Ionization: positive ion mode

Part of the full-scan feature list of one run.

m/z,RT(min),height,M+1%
169.045,0.31,1.3e4,-
225.985,0.31,1.2e4,-
224.989,0.31,1.1e4,-
232.927,0.31,1.1e4,-
146.027,0.31,9.5e3,-
262.007,0.31,7.9e3,-
126.100,0.31,6.6e3,-
178.120,0.31,6.2e3,-
323.092,0.31,5.9e3,-
171.148,0.31,5.9e3,-
168.564,0.31,5.9e3,-
300.072,0.31,5.6e3,-
200.938,0.31,4.9e3,-
341.101,0.31,4.9e3,-
73.529,0.31,4.3e3,-
218.148,0.31,1.0e4,-
234.144,0.31,8.3e3,-
109.073,0.31,5.6e3,-
256.954,0.31,5.1e3,-
169.093,0.32,2.2e4,-
420.969,0.32,1.8e4,-
321.034,0.32,1.7e4,-
524.999,0.32,1.5e4,-
457.011,0.32,1.1e4,-
337.010,0.32,9.1e3,-
356.907,0.32,4.6e3,-
479.005,0.33,2.6e4,-
531.017,0.33,1.6e4,-
630.952,0.33,1.5e4,-
275.039,0.33,1.5e4,-
336.844,0.33,1.3e4,-
209.047,0.33,1.2e4,-
177.060,0.33,1.1e4,-
459.102,0.33,1.1e4,-
192.077,0.33,1.1e4,-
193.033,0.33,9.9e3,-
556.949,0.33,9.9e3,-
463.031,0.33,9.3e3,-
178.057,0.33,9.3e3,-
508.861,0.33,8.3e3,-
524.836,0.33,8.1e3,-
189.159,0.33,7.5e3,-
579.103,0.33,7.0e3,-
375.139,0.33,6.3e3,-
372.884,0.33,5.7e3,-
492.884,0.33,4.7e3,-
676.784,0.33,4.1e3,-
200.039,0.33,2.7e4,-
582.868,0.33,2.5e4,-
326.886,0.33,2.4e4,-
480.836,0.33,2.3e4,-
276.872,0.33,2.3e4,-
106.949,0.33,2.2e4,-
430.915,0.33,2.2e4,-
260.899,0.33,2.1e4,-
562.801,0.33,2.1e4,-
342.862,0.33,2.1e4,-
630.789,0.33,2.0e4,-
766.763,0.33,1.9e4,-
374.973,0.33,1.8e4,-
426.824,0.33,1.8e4,-
362.926,0.33,1.7e4,-
650.855,0.33,1.6e4,-
834.752,0.33,1.6e4,-
464.864,0.33,1.6e4,-
124.921,0.33,1.4e4,-
412.848,0.33,1.2e4,-
902.737,0.33,1.2e4,-
310.912,0.33,1.1e4,-
496.811,0.33,1.1e4,-
351.989,0.33,1.0e4,-
291.010,0.33,9.8e3,-
367.964,0.33,8.5e3,-
498.904,0.33,7.3e3,-
566.892,0.33,7.3e3,-
188.173,0.33,7.0e3,-
580.940,0.33,6.6e3,-
90.975,0.33,6.4e3,-
448.888,0.33,5.5e3,-
902.902,0.33,4.8e3,-
634.883,0.33,4.4e3,-
471.131,0.33,4.3e3,-
371.034,0.34,1.7e4,-
387.005,0.34,1.6e4,-
396.876,0.34,1.1e4,-
360.998,0.34,6.2e3,-
402.979,0.34,4.6e3,-
197.099,0.34,1.1e4,-
150.012,0.34,7.8e3,-
179.088,0.34,7.2e3,-
300.973,0.34,5.2e3,-
212.851,0.34,4.2e3,-
180.901,0.35,1.1e4,-
196.876,0.35,1.1e4,-
164.928,0.35,8.2e3,-
203.931,0.35,8.0e3,-
376.976,0.35,5.9e3,-
185.959,0.35,2.7e4,-
158.091,0.35,2.5e4,-
263.012,0.35,1.9e4,-
348.933,0.35,1.8e4,21
463.981,0.35,1.6e4,-
298.055,0.35,1.3e4,-
169.057,0.35,1.3e4,-
151.046,0.35,1.2e4,-
278.987,0.35,9.9e3,-
442.002,0.35,9.7e3,-
399.147,0.35,8.5e3,31
336.007,0.35,8.2e3,-
157.107,0.35,5.2e3,-
369.025,0.35,4.9e3,-
84.042,0.36,2.5e4,-
137.069,0.36,1.2e4,-
305.919,0.36,1.1e4,-
291.129,0.36,1.0e4,-
152.030,0.36,1.0e4,-
452.916,0.36,1.0e4,-
192.023,0.36,9.4e3,-
420.016,0.36,8.9e3,-
289.943,0.36,8.2e3,-
283.020,0.36,8.0e3,-
304.162,0.36,8.0e3,-
430.009,0.36,5.9e3,-
425.878,0.36,4.9e3,-
331.198,0.36,4.3e3,-
489.116,0.36,2.5e4,15
511.099,0.36,1.4e4,-
102.053,0.36,9.2e3,-
381.080,0.36,6.0e3,-
324.049,0.36,5.0e3,-
527.071,0.36,4.8e3,-
207.996,0.36,4.2e3,-
365.106,0.37,1.1e4,-
392.057,0.37,6.6e3,-
370.072,0.37,2.1e4,-
114.064,0.37,1.3e4,-
449.077,0.38,1.0e4,-
292.103,0.38,8.9e3,-
138.054,0.38,6.9e3,-
136.047,0.38,6.0e3,-
427.095,0.38,2.1e4,15
348.070,0.38,1.6e4,-
244.078,0.38,1.5e4,-
227.223,0.38,1.2e4,-
102.089,0.38,1.1e4,-
264.118,0.38,1.1e4,-
169.132,0.38,7.2e3,-
465.053,0.38,7.2e3,-
568.187,0.38,6.2e3,-
369.249,0.38,5.5e3,-
542.367,0.39,1.9e4,25
345.212,0.39,1.2e4,-
488.286,0.39,1.0e4,-
547.288,0.39,7.4e3,-
851.266,0.39,7.2e3,31
417.247,0.39,6.8e3,-
527.160,0.39,6.7e3,-
231.095,0.39,6.1e3,-
360.226,0.39,5.4e3,-
201.086,0.39,5.3e3,-
386.239,0.39,4.9e3,-
112.049,0.40,1.8e4,-
188.127,0.40,1.8e4,-
501.305,0.40,1.6e4,-
515.323,0.40,1.4e4,-
259.091,0.40,1.0e4,-
548.302,0.40,8.4e3,-
186.109,0.40,7.9e3,-
503.235,0.40,7.6e3,-
299.082,0.40,7.4e3,-
324.057,0.40,7.3e3,-
176.124,0.40,6.9e3,-
418.266,0.40,6.0e3,-
487.297,0.40,5.6e3,-
315.198,0.40,5.5e3,-
473.276,0.40,5.5e3,-
353.093,0.40,5.4e3,34
416.248,0.40,5.4e3,-
541.300,0.40,5.2e3,-
189.126,0.40,4.8e3,-
461.276,0.40,4.7e3,-
136.060,0.40,4.3e3,-
580.323,0.40,4.1e3,-
192.159,0.40,1.3e4,-
121.037,0.40,9.1e3,-
172.130,0.40,7.5e3,-
204.380,0.41,1.6e4,-
145.048,0.41,1.3e4,-
192.031,0.41,1.1e4,-
176.120,0.42,5.2e3,-
203.051,0.42,2.2e4,-
202.037,0.42,8.5e3,-
265.023,0.42,8.4e3,-
131.928,0.42,4.9e3,-
147.110,0.42,4.7e3,-
136.929,0.43,2.1e4,-
204.994,0.43,9.6e3,-
161.978,0.43,6.5e3,15
229.152,0.43,4.6e3,-
218.151,0.44,7.5e3,-
193.928,0.44,6.5e3,-
172.955,0.44,5.2e3,-
185.112,0.44,4.2e3,-
236.070,0.44,2.1e4,-
112.004,0.44,4.6e3,-
195.967,0.46,1.6e4,-
218.980,0.47,9.8e3,-
270.952,0.47,4.2e3,-
215.092,0.48,5.6e3,-
167.011,0.49,6.1e3,-
160.984,0.49,4.5e3,-
156.040,0.49,1.0e4,-
298.045,0.49,5.6e3,15
128.949,0.50,1.7e4,-
142.974,0.51,7.4e3,-
140.066,0.51,5.6e3,-
123.038,0.51,4.7e3,-
130.965,0.51,8.9e3,-
159.967,0.51,6.3e3,-
88.951,0.52,2.5e4,-
77.037,0.52,1.9e4,-
194.153,0.52,1.6e4,-
88.020,0.52,1.3e4,-
345.212,0.52,6.1e3,-
199.186,0.52,4.1e3,-
277.100,0.53,2.1e4,-
202.036,0.53,1.4e4,-
160.131,0.53,5.6e3,-
282.047,0.54,1.1e4,-
121.037,0.54,2.6e4,6
112.048,0.54,2.6e4,-
186.109,0.54,7.7e3,-
346.037,0.54,6.0e3,-
368.990,0.54,4.6e3,-
324.056,0.55,9.7e3,-
192.156,0.55,8.9e3,-
362.005,0.55,4.8e3,-
226.958,0.55,2.5e4,-
128.983,0.55,2.2e4,-
309.048,0.55,1.9e4,9
203.040,0.55,1.7e4,-
119.015,0.55,1.4e4,-
173.009,0.55,9.1e3,-
316.984,0.55,7.7e3,-
146.994,0.55,5.2e3,-
252.985,0.55,4.9e3,-
160.014,0.55,4.9e3,-
136.021,0.56,1.8e4,-
265.020,0.56,1.7e4,-
154.032,0.56,8.2e3,-
297.011,0.56,7.4e3,-
260.040,0.56,6.1e3,-
267.979,0.56,5.5e3,-
365.005,0.56,5.0e3,-
353.012,0.56,4.8e3,-
185.026,0.56,4.3e3,-
211.033,0.56,4.1e3,-
346.995,0.56,2.3e4,10
145.046,0.56,1.1e4,-
204.378,0.56,7.7e3,-
392.998,0.56,7.5e3,-
167.507,0.56,5.9e3,-
244.968,0.56,5.5e3,-
174.001,0.56,5.4e3,-
377.024,0.56,5.3e3,33
172.041,0.56,4.4e3,-
156.035,0.56,4.3e3,-
158.502,0.57,6.7e3,-
191.979,0.57,6.2e3,-
183.004,0.57,6.2e3,-
302.971,0.57,1.0e4,13
271.683,0.57,4.9e3,-
265.023,0.58,1.5e4,-
135.024,0.59,5.0e3,-
324.042,0.59,7.0e3,19
193.000,0.60,1.4e4,-
272.963,0.60,9.0e3,-
258.939,0.60,6.6e3,-
117.518,0.60,5.4e3,-
137.317,0.60,2.4e4,-
205.018,0.60,9.8e3,-
295.062,0.60,8.7e3,-
117.515,0.60,6.3e3,-
231.095,0.60,5.4e3,-
357.034,0.60,4.4e3,-
108.511,0.60,4.4e3,-
374.023,0.60,4.2e3,-
166.071,0.62,4.9e3,-
128.948,0.63,1.9e4,-
229.152,0.64,1.1e4,-
215.089,0.64,6.9e3,-
236.067,0.65,1.7e4,-
195.964,0.65,8.5e3,-
279.092,0.65,5.7e3,-
194.150,0.66,5.5e3,14
282.116,0.67,9.0e3,13
236.992,0.68,2.4e4,-
136.011,0.68,1.4e4,-
250.022,0.68,4.2e3,-
130.047,0.68,1.9e4,-
348.068,0.68,1.7e4,12
158.151,0.68,7.1e3,13
232.010,0.69,7.4e3,-
255.003,0.69,6.0e3,-
273.034,0.70,5.3e3,-
241.153,0.70,7.9e3,13
248.146,0.72,1.5e4,13
218.974,0.73,5.5e3,-
218.148,0.74,7.6e3,-
255.942,0.74,6.0e3,-
215.089,0.74,7.2e3,-
165.044,0.74,6.4e3,-
112.975,0.74,4.5e3,-
130.964,0.75,1.5e4,-
154.988,0.75,6.3e3,-
316.050,0.75,5.4e3,-
139.015,0.77,5.2e3,-
257.975,0.77,4.7e3,-
79.015,0.77,6.0e3,-
203.032,0.78,6.4e3,-
218.151,0.78,7.9e3,-
206.044,0.78,4.5e3,-
218.977,0.79,5.7e3,-
290.941,0.79,5.2e3,-
187.054,0.79,4.2e3,-
118.119,0.80,6.7e3,-
220.020,0.80,4.5e3,-
249.052,0.80,4.4e3,-
232.927,0.81,4.4e3,-
257.975,0.81,4.3e3,-
171.533,0.81,7.8e3,-
205.116,0.81,6.5e3,-
218.974,0.81,5.0e3,-
249.049,0.81,4.2e3,-
181.022,0.82,7.9e3,-
203.005,0.83,1.7e4,-
162.528,0.83,4.5e3,-
313.049,0.83,4.3e3,29
152.053,0.83,1.8e4,-
113.031,0.83,9.3e3,-
261.054,0.83,6.1e3,-
329.027,0.84,2.3e4,16
227.072,0.84,5.2e3,-
515.314,0.85,6.4e3,-
250.051,0.85,5.9e3,-
401.099,0.86,1.2e4,23
121.062,0.86,1.1e4,-
220.023,0.86,6.9e3,-
464.094,0.86,5.3e3,21
204.060,0.86,1.6e4,10
317.994,0.86,1.2e4,14
118.062,0.86,1.2e4,-
220.026,0.86,7.4e3,-
349.984,0.86,6.5e3,-
103.051,0.86,4.3e3,-
283.020,0.87,1.3e4,12
250.054,0.87,5.9e3,-
189.119,0.87,4.9e3,-
248.146,0.88,1.2e4,-
279.092,0.90,7.4e3,24
173.027,0.91,6.7e3,-
189.004,0.92,2.5e4,-
194.151,0.94,5.8e3,-
273.951,0.96,8.9e3,-
218.148,0.96,7.0e3,-
220.023,0.96,4.6e3,-
290.945,0.96,6.0e3,-
118.119,0.96,4.8e3,-
257.972,0.96,4.8e3,-
214.915,0.97,2.4e4,-
501.302,0.97,1.7e4,21
233.112,0.97,8.7e3,-
232.924,0.97,4.4e3,-
174.147,0.98,4.1e3,-
229.114,0.99,5.6e3,-
364.138,1.00,8.5e3,-
286.023,1.00,5.0e3,-
331.167,1.00,4.4e3,32
403.103,1.00,4.3e3,-
301.143,1.00,2.7e4,10
432.235,1.00,2.7e4,18
347.147,1.00,2.1e4,19
319.152,1.00,1.9e4,-
470.184,1.00,1.7e4,18
399.109,1.00,1.2e4,13
234.062,1.00,1.1e4,-
200.074,1.00,9.5e3,-
300.004,1.00,8.8e3,-
275.090,1.00,7.3e3,-
454.216,1.00,6.0e3,-
360.177,1.00,5.5e3,-
232.023,1.00,4.5e3,-
488.190,1.00,4.4e3,23
341.133,1.00,4.2e3,-
385.092,1.01,5.5e3,-
318.012,1.01,4.5e3,-
488.195,1.01,4.3e3,24
77.038,1.02,1.7e4,-
88.020,1.02,1.3e4,-
318.879,1.02,1.2e4,-
